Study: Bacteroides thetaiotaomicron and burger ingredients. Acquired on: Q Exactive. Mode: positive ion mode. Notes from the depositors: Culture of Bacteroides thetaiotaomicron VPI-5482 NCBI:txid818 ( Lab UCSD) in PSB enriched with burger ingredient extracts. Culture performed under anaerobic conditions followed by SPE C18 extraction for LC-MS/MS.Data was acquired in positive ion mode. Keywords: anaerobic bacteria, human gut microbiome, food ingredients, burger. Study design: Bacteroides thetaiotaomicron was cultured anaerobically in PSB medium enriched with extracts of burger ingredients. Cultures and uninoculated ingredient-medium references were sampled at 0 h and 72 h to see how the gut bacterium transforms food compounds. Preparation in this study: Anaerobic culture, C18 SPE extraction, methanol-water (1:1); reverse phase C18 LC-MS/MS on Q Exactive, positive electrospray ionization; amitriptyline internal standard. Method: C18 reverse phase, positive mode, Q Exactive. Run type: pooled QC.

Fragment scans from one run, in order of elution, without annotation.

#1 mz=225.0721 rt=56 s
161.030,100
142.035,96
119.019,65
179.040,34
101.008,19
124.024,17
184.046,10
160.046,8
137.029,7
143.019,4
202.056,3

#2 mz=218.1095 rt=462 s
218.109,100
203.086,20
60.957,1

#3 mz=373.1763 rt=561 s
300.087,100
328.119,19
282.076,18

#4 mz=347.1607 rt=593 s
274.071,100
256.061,38
302.103,12

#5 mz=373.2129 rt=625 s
74.097,100
268.097,47
286.108,23
300.123,12

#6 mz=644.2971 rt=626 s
268.097,100
300.123,51
286.108,36

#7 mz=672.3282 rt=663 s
268.097,100
314.139,41
286.108,37

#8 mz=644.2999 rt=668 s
268.097,100
286.107,38
314.139,33

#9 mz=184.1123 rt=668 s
184.112,100
106.037,65
105.034,61
60.958,6
55.949,5

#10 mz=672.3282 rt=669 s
268.097,100
314.139,45
286.108,37
